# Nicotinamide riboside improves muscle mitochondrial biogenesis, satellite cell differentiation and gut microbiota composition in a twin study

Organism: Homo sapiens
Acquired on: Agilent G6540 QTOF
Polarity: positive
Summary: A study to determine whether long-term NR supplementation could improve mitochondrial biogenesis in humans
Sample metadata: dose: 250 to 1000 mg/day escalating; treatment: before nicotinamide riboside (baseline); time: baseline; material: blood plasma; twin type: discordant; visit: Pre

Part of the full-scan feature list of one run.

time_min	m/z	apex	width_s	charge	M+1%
3.44	638.410	6.4e2	4	-	-
3.44	482.558	6.1e2	10	-	-
3.44	712.346	5.8e2	4	-	-
3.44	496.343	5.1e2	4	-	-
3.44	425.367	4.7e2	5	-	-
3.45	410.624	1.8e3	6	-	-
3.45	560.486	1.4e3	5	-	-
3.45	227.033	5.9e2	2	-	-
3.45	122.082	5.2e2	3	-	-
3.45	994.095	3.9e2	4	-	-
3.47	71.037	7.3e2	5	-	-
3.47	564.479	3.8e2	9	-	-
3.50	276.196	9.5e2	16	-	-
3.50	101.059	4.2e2	12	-	-
3.51	225.036	1.2e3	9	-	-
3.51	243.291	6.5e2	4	-	-
3.51	121.031	4.0e2	5	-	-
3.52	366.373	9.1e2	7	1	37
3.52	219.070	5.6e2	6	-	-
3.52	281.247	4.4e2	6	-	-
3.52	191.072	4.2e2	9	-	-
3.52	148.112	3.8e2	7	-	-
3.53	190.824	7.3e2	7	-	-
3.53	260.072	6.8e2	6	-	-
3.53	184.047	6.7e2	3	-	-
3.53	340.684	6.5e2	7	-	-
3.53	601.471	5.9e2	13	-	-
3.53	337.325	5.3e2	9	-	-
3.53	334.310	4.8e2	11	-	-
3.53	391.283	4.4e2	5	-	-
3.53	880.498	3.7e2	10	-	-
3.54	116.891	1.7e3	8	-	-
3.54	225.034	1.2e3	8	-	-
3.54	189.058	1.2e3	5	-	-
3.54	470.578	1.0e3	8	-	-
3.54	269.977	9.5e2	4	-	-
3.54	243.135	9.3e2	4	-	-
3.54	285.004	8.8e2	4	-	-
3.54	1008.073	8.1e2	5	-	-
3.54	496.340	8.0e2	9	-	-
3.54	318.719	6.5e2	16	-	-
3.54	271.973	6.4e2	4	-	-
3.54	992.098	6.3e2	7	-	-
3.54	557.444	5.9e2	10	-	-
3.54	234.222	5.8e2	5	-	-
3.54	145.097	5.7e2	9	-	-
3.54	758.568	5.6e2	12	-	-
3.54	290.904	5.5e2	4	-	-
3.54	464.191	5.5e2	7	-	-
3.54	1010.064	5.2e2	8	-	-
3.54	322.715	5.0e2	4	-	-
3.54	786.205	4.9e2	3	-	-
3.54	1004.078	4.8e2	4	-	-
3.54	490.547	4.7e2	13	-	-
3.54	996.099	4.7e2	4	-	-
3.54	976.122	3.8e2	10	-	-
3.54	396.352	3.7e2	4	-	-
3.55	312.156	1.1e3	9	-	-
3.55	283.008	1.0e3	5	-	-
3.55	122.081	9.3e2	7	-	-
3.55	227.032	8.5e2	6	-	-
3.55	349.949	8.3e2	3	-	-
3.55	544.511	6.7e2	8	-	-
3.55	275.734	6.6e2	7	-	-
3.55	594.160	6.5e2	6	-	-
3.55	205.126	6.2e2	12	-	-
3.55	333.300	5.9e2	6	-	-
3.55	301.116	5.5e2	6	-	-
3.55	547.401	5.3e2	10	-	-
3.55	435.179	4.7e2	15	-	-
3.55	988.105	4.5e2	5	-	-
3.55	454.370	4.2e2	12	-	-
3.55	266.753	3.8e2	10	-	-
3.55	548.504	3.8e2	3	-	-
3.56	346.131	8.3e2	4	-	-
3.56	244.788	7.9e2	9	-	-
3.56	246.784	7.1e2	14	-	-
3.56	292.901	6.4e2	4	-	-
3.56	760.582	5.0e2	12	-	-
3.56	542.513	4.8e2	14	-	-
3.56	520.337	4.7e2	4	-	-
3.56	884.493	4.7e2	6	-	-
3.56	266.105	4.7e2	4	-	-
3.56	618.439	4.6e2	7	-	-
3.56	273.734	4.3e2	6	-	-
3.56	924.353	3.9e2	6	-	-
3.57	364.142	8.9e2	7	-	-
3.57	675.674	7.6e2	9	-	-
3.57	223.062	5.8e2	7	-	-
3.57	199.126	5.6e2	7	-	-
3.57	615.089	5.6e2	7	-	-
3.57	277.734	5.0e2	6	-	-
3.57	370.879	5.0e2	3	-	-
3.57	381.342	4.7e2	7	-	-
3.57	242.222	4.5e2	7	-	-
3.57	275.094	4.5e2	10	-	-
3.57	308.116	4.4e2	12	-	-
3.57	322.962	4.3e2	5	-	-
3.57	800.772	3.8e2	6	-	-
3.58	226.159	1.3e3	48	-	-
3.58	408.179	9.9e2	6	-	-
3.58	297.242	8.2e2	5	-	-
3.58	227.154	7.6e2	5	-	-
3.58	363.310	7.3e2	5	-	-
3.58	290.106	7.1e2	5	-	-
3.58	990.102	6.3e2	9	-	-
3.58	396.646	6.1e2	9	-	-
3.58	472.575	5.4e2	10	-	-
3.58	782.567	4.6e2	9	-	-
3.58	679.506	4.4e2	8	-	-
3.58	710.203	3.8e2	8	-	-
3.59	336.319	1.2e3	13	-	-
3.59	425.366	9.2e2	8	-	-
3.59	468.582	8.0e2	16	-	-
3.59	239.151	7.6e2	17	-	-
3.59	504.206	6.3e2	7	-	-
3.59	525.137	6.2e2	4	-	-
3.59	402.098	6.1e2	10	-	-
3.59	604.384	5.8e2	7	-	-
3.59	394.648	5.5e2	13	-	-
3.59	861.574	5.0e2	6	-	-
3.59	821.707	4.9e2	13	-	-
3.59	305.046	4.8e2	4	-	-
3.59	224.130	3.9e2	8	-	-
3.60	395.356	1.3e3	25	-	-
3.60	320.717	9.6e2	11	-	-
3.60	322.712	7.2e2	11	-	-
3.60	350.113	5.8e2	11	-	-
3.60	796.783	4.5e2	14	-	-
3.60	528.537	4.1e2	9	-	-
3.60	473.138	4.0e2	6	-	-
3.60	459.306	4.0e2	3	-	-
3.62	376.299	1.7e3	9	-	-
3.62	227.176	1.1e3	6	-	-
3.62	381.339	5.9e2	21	-	-
3.62	200.128	5.8e2	6	-	-
3.62	288.229	5.5e2	6	-	-
3.62	162.127	5.2e2	6	-	-
3.62	446.135	5.2e2	9	-	-
3.62	289.293	4.4e2	8	-	-
3.62	842.635	4.2e2	7	-	-
3.62	277.048	4.0e2	5	-	-
3.62	133.078	4.0e2	7	-	-
3.63	584.473	1.2e3	23	-	-
3.63	195.185	6.2e2	4	-	-
3.63	322.286	5.9e2	13	-	-
3.63	798.781	5.0e2	9	-	-
3.63	262.167	4.8e2	8	-	-
3.63	346.072	4.7e2	3	-	-
3.63	208.170	4.1e2	5	-	-
3.64	196.024	1.3e3	7	-	-
3.64	114.055	7.5e2	8	-	-
3.64	199.131	7.4e2	9	-	-
3.64	375.098	7.4e2	12	-	-
3.64	838.641	6.4e2	11	-	-
3.64	815.716	5.9e2	7	-	-
3.64	300.201	5.0e2	5	-	-
3.64	279.028	5.0e2	7	-	-
3.64	156.113	4.6e2	10	-	-
3.64	365.342	4.3e2	12	-	-
3.65	794.788	5.2e2	13	-	-
3.65	688.521	5.1e2	9	-	-
3.65	283.176	4.8e2	15	-	-
3.65	452.609	4.6e2	8	-	-
3.65	665.460	4.1e2	15	-	-
3.65	223.217	3.9e2	13	-	-
3.66	237.232	6.8e2	12	-	-
3.66	170.854	5.2e2	14	-	-
3.66	141.102	4.6e2	11	-	-
3.66	210.160	4.5e2	7	-	-
3.66	371.253	4.4e2	15	-	-
3.66	340.349	4.4e2	5	-	-
3.66	142.096	3.9e2	12	-	-
3.66	266.109	3.7e2	6	-	-
3.67	571.461	1.0e3	39	-	-
3.67	702.532	5.9e2	12	-	-
3.67	708.495	4.9e2	40	-	-
3.67	199.064	4.5e2	4	-	-
3.67	172.851	4.5e2	10	-	-
3.67	498.402	4.4e2	12	-	-
3.67	222.113	4.1e2	9	-	-
3.67	131.163	4.1e2	4	-	-
3.68	227.174	1.4e3	9	-	-
3.68	266.223	5.6e2	15	-	-
3.68	378.326	5.5e2	9	-	-
3.68	300.207	5.0e2	9	-	-
3.69	308.294	1.4e3	18	-	-
3.69	114.065	7.3e2	32	-	-
3.69	358.095	6.0e2	2	-	-
3.69	162.060	5.9e2	4	-	-
3.69	440.382	5.6e2	29	-	-
3.69	385.350	4.7e2	9	-	-
3.69	248.780	4.0e2	9	-	-
3.70	131.118	1.5e3	5	-	-
3.70	171.150	6.5e2	7	-	-
3.70	257.222	5.8e2	15	-	-
3.70	234.221	5.6e2	10	-	-
3.70	119.089	4.7e2	12	-	-
3.70	354.340	4.4e2	20	-	-
3.71	273.048	7.3e2	5	-	-
